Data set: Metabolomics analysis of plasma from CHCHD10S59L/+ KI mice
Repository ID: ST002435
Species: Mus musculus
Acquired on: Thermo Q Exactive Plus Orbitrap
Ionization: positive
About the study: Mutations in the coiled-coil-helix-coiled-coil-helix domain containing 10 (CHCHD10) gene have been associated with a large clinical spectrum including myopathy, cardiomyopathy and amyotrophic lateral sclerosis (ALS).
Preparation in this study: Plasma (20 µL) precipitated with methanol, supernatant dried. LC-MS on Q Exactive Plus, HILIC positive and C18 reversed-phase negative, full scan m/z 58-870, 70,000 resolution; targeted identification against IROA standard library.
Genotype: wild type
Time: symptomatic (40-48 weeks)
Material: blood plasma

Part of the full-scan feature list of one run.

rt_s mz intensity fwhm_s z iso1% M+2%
965 188.176 6.9e6 8 1 10 -
980 280.093 8.1e6 9 1 10 -
982 515.214 1.7e8 5 1 18 -
982 104.108 5.1e7 7 1 6 -
982 772.319 1.5e7 4 1 30 -
982 184.074 6.6e6 6 1 7 -
982 537.196 4.1e6 6 - - -
982 258.111 1.6e9 6 1 9 1
982 125.000 6.6e6 6 - - -
982 146.081 4.6e6 1 - - -
983 259.109 4.9e6 2 - - -
983 517.219 6.2e6 6 - - -
984 118.087 4.4e6 2 - - -
986 455.228 4.8e6 3 - - -
988 154.134 4.2e7 5 1 9 -
988 95.061 3.9e6 5 1 7 -
988 198.124 1.2e8 5 1 10 -
993 161.129 5.6e6 7 1 9 -
1021 175.145 5.1e7 7 1 8 -
1022 184.074 1.4e8 8 1 5 1
1022 367.140 5.8e6 5 1 11 2
1041 132.077 5.6e6 1 1 4 -
1049 320.219 4.1e6 5 1 16 -
1050 258.111 8.1e6 5 1 9 1
1054 104.108 4.9e6 1 1 4 -
1061 241.130 9.4e7 2 1 11 1
1064 170.118 5.5e6 2 1 9 -
1065 246.182 2.5e7 2 1 12 1
1069 242.643 1.2e7 2 2 25 -
1074 189.160 1.8e8 3 1 10 -
1074 357.250 6.1e6 3 1 19 2
1074 179.129 5.9e6 3 2 18 -
1074 242.114 4.4e6 3 1 13 -
1078 293.099 5.1e7 27 1 11 2
1084 235.093 1.5e7 37 - - -
1094 315.081 1.5e7 3 1 11 2
1096 151.626 4.4e6 4 2 17 -
